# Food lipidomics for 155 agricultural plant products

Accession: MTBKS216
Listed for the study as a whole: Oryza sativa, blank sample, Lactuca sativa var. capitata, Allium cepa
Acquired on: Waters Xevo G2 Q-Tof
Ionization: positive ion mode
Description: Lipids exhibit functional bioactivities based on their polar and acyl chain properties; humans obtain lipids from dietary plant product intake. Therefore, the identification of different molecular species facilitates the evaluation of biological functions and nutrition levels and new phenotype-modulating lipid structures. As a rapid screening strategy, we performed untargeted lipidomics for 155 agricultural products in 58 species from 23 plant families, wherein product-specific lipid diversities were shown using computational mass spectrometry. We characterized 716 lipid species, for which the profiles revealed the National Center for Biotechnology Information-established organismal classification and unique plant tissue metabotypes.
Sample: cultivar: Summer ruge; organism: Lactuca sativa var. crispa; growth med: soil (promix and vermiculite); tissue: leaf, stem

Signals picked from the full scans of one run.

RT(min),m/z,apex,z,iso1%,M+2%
7.35,1469.003,4.4e2,1,94,-
7.35,889.548,3.3e2,-,-,-
7.35,621.595,3.3e2,-,-,-
7.35,697.470,4.1e2,-,-,-
7.36,873.566,1.1e3,-,-,-
7.36,147.932,9.4e2,-,-,-
7.36,551.419,4.7e2,-,-,-
7.36,599.503,3.6e2,-,-,-
7.36,692.517,3.2e2,-,-,-
7.37,1038.871,7.6e2,-,-,-
7.37,610.616,5.6e2,-,-,-
7.37,169.139,4.9e2,-,-,-
7.37,808.537,3.8e2,-,-,-
7.37,908.534,3.4e2,-,-,-
7.38,609.621,1.1e3,-,-,-
7.38,1038.888,7.6e2,-,-,-
7.38,902.800,5.2e2,-,-,-
7.38,591.601,4.8e2,-,-,-
7.38,691.523,4.4e2,-,-,-
7.38,279.155,3.4e2,-,-,-
7.38,183.149,3.4e2,-,-,-
7.39,781.557,8.0e2,-,-,-
7.39,715.502,6.3e2,-,-,-
7.39,845.692,3.8e2,-,-,-
7.39,697.480,3.6e2,-,-,-
7.40,690.486,6.4e2,-,-,-
7.40,816.712,6.1e2,-,-,-
7.40,895.543,6.1e2,-,-,-
7.40,759.582,5.7e2,-,-,-
7.40,920.316,5.5e2,-,-,-
7.40,891.063,5.0e2,-,-,-
7.40,149.028,4.2e2,-,-,-
7.40,902.757,4.2e2,-,-,-
7.40,872.662,4.1e2,-,-,-
7.40,562.557,3.7e2,-,-,-
7.41,712.494,1.2e3,-,-,-
7.41,983.608,7.5e2,-,-,-
7.41,816.702,6.3e2,-,-,-
7.41,903.787,5.6e2,-,-,-
7.41,949.784,5.4e2,-,-,-
7.43,1024.836,1.4e3,1,41,-
7.43,893.548,1.0e3,-,-,-
7.43,188.959,8.5e2,-,-,-
7.43,948.793,7.6e2,-,-,-
7.43,981.601,6.5e2,-,-,-
7.43,1465.993,4.4e2,-,-,-
7.43,695.472,4.1e2,-,-,-
7.43,1011.890,4.1e2,-,-,-
7.45,936.797,1.0e3,-,-,-
7.45,665.631,9.0e2,-,-,-
7.45,898.723,7.5e2,-,-,-
7.45,1022.848,6.6e2,-,-,-
7.45,547.537,6.0e2,1,37,-
7.45,896.714,4.8e2,-,-,-
7.45,1023.835,4.7e2,-,-,-
7.45,919.738,4.6e2,-,-,-
7.45,666.651,4.4e2,-,-,-
7.47,682.671,1.1e3,1,37,-
7.47,756.563,7.2e2,-,-,-
7.47,444.365,6.7e2,-,-,-
7.47,897.778,4.1e2,-,-,-
7.48,690.506,1.4e3,-,-,-
7.48,1010.846,9.4e2,-,-,-
7.48,445.378,7.7e2,-,-,-
7.48,929.775,5.7e2,-,-,-
7.48,643.339,5.4e2,-,-,-
7.48,199.168,3.9e2,-,-,-
7.48,915.047,3.3e2,2,109,-
7.50,705.646,1.1e3,-,-,-
7.50,745.594,7.0e2,-,-,-
7.50,595.499,3.3e2,-,-,-
7.51,589.591,8.3e2,-,-,-
7.51,783.649,8.3e2,1,28,-
7.51,665.651,6.6e2,-,-,-
7.51,683.651,4.8e2,-,-,-
7.51,760.575,4.2e2,-,-,-
7.51,171.148,3.1e2,-,-,-
7.52,880.739,1.4e3,-,-,-
7.52,190.957,8.2e2,-,-,-
7.52,766.683,7.9e2,-,-,-
7.52,909.047,5.7e2,-,-,-
7.52,870.689,5.1e2,-,-,-
7.52,891.560,4.4e2,-,-,-
7.53,714.508,1.5e3,1,43,-
7.53,1050.872,6.8e2,-,-,-
7.53,445.367,6.0e2,-,-,-
7.53,691.502,5.5e2,-,-,-
7.55,759.571,8.4e2,-,-,-
7.55,873.518,6.6e2,-,-,-
7.55,1464.999,6.1e2,-,-,-
7.55,429.380,5.3e2,-,-,-
7.55,747.608,5.0e2,-,-,-
7.55,1467.030,4.0e2,-,-,-
7.55,784.545,3.6e2,-,-,-
7.55,973.808,3.6e2,-,-,-
7.56,782.650,1.5e3,-,-,-
7.56,444.374,1.1e3,-,-,-
7.56,704.645,9.8e2,-,-,-
7.56,640.641,9.4e2,-,-,-
7.56,621.610,7.4e2,-,-,-
7.56,691.509,7.2e2,-,-,-
7.56,485.379,5.4e2,-,-,-
7.56,883.774,5.1e2,-,-,-
7.56,693.452,3.4e2,-,-,-
7.56,446.375,3.1e2,-,-,-
7.57,564.571,1.1e3,-,-,-
7.57,1109.886,5.4e2,-,-,-
7.57,1469.022,4.5e2,-,-,-
7.57,207.160,3.7e2,-,-,-
7.57,1109.925,3.7e2,-,-,-
7.58,995.867,1.3e3,-,-,-
7.58,656.653,1.2e3,-,-,-
7.58,712.488,1.0e3,-,-,-
7.58,1466.011,4.1e2,-,-,-
7.58,695.474,3.5e2,-,-,-
7.60,391.285,1.1e3,-,-,-
7.60,1060.912,8.7e2,1,64,49
7.60,766.695,8.2e2,1,53,-
7.60,203.179,6.8e2,-,-,-
7.60,169.130,6.8e2,-,-,-
7.60,834.770,5.6e2,-,-,-
7.60,781.552,5.0e2,-,-,-
7.60,429.370,4.9e2,-,-,-
7.61,445.378,8.8e2,-,-,-
7.61,754.697,8.8e2,-,-,-
7.61,657.636,5.4e2,-,-,-
7.61,149.023,5.0e2,-,-,-
7.61,1180.772,4.9e2,-,-,-
7.61,891.568,3.8e2,-,-,-
7.63,654.638,1.4e3,-,-,-
7.63,147.930,1.1e3,-,-,-
7.63,409.382,1.1e3,-,-,-
7.63,554.441,9.9e2,-,-,-
7.63,782.581,8.2e2,1,47,66
7.63,726.703,7.3e2,-,-,-
7.63,575.490,5.3e2,-,-,-
7.63,889.552,5.2e2,2,121,-
7.63,757.556,4.9e2,-,-,-
7.63,167.037,4.6e2,-,-,-
7.63,338.339,3.8e2,-,-,-
7.63,697.483,3.4e2,-,-,-
7.64,177.163,1.2e3,-,-,-
7.64,149.931,9.8e2,-,-,-
7.64,688.491,8.0e2,-,-,-
7.64,1179.786,7.1e2,-,-,-
7.64,597.427,6.1e2,-,-,-
7.64,592.573,4.0e2,-,-,-
7.64,986.838,3.2e2,-,-,-
7.64,129.101,3.2e2,-,-,-
7.66,938.784,1.3e3,-,-,-
7.66,170.132,8.1e2,-,-,-
7.66,188.959,8.0e2,-,-,-
7.66,710.487,3.7e2,-,-,-
7.66,673.477,3.5e2,-,-,-
7.68,170.128,8.2e2,-,-,-
7.68,792.724,7.6e2,-,-,-
7.68,1056.301,6.4e2,-,-,-
7.68,901.721,5.3e2,-,-,-
7.68,445.359,4.1e2,-,-,-
7.71,923.777,1.3e3,-,-,-
7.71,830.713,6.0e2,-,-,-
7.71,966.814,4.9e2,-,-,-
7.73,1010.850,1.4e3,1,75,-
7.73,923.792,1.3e3,-,-,-
7.73,894.549,1.2e3,1,41,-
7.73,591.571,9.5e2,-,-,-
7.73,943.800,4.7e2,-,-,-
7.74,1543.163,3.5e2,-,-,-
7.76,1053.865,7.6e2,-,-,-
7.77,882.754,1.0e3,1,53,33
7.77,1035.866,4.4e2,-,-,-
7.77,691.497,3.9e2,-,-,-
7.77,819.726,3.5e2,-,-,-
7.79,846.759,1.1e3,-,-,-
7.79,695.451,6.6e2,-,-,-
7.79,1052.872,6.2e2,-,-,-
7.79,759.582,4.0e2,-,-,-
7.80,880.710,7.4e2,-,-,-
7.80,716.522,6.4e2,-,-,-
7.80,1466.993,4.3e2,-,-,-
7.80,1462.964,3.2e2,-,-,-
7.80,881.737,3.2e2,-,-,-
7.84,151.076,1.5e3,-,-,-
7.84,788.586,9.5e2,-,-,-
7.84,429.363,7.5e2,-,-,-
7.84,694.651,7.3e2,-,-,-
7.84,203.179,6.8e2,-,-,-
7.84,465.449,6.0e2,-,-,-
7.84,745.590,5.8e2,1,41,-
7.84,259.245,5.6e2,-,-,-
7.84,773.608,5.1e2,-,-,-
7.84,836.692,4.5e2,-,-,-
7.84,767.403,3.6e2,-,-,-
7.84,395.369,3.5e2,-,-,-
7.84,907.504,3.4e2,-,-,-
7.84,895.549,3.2e2,-,-,-
7.87,1036.870,1.4e3,1,87,-
7.87,893.540,8.3e2,-,-,-
7.87,688.498,5.9e2,-,-,-
7.87,748.616,4.3e2,-,-,-
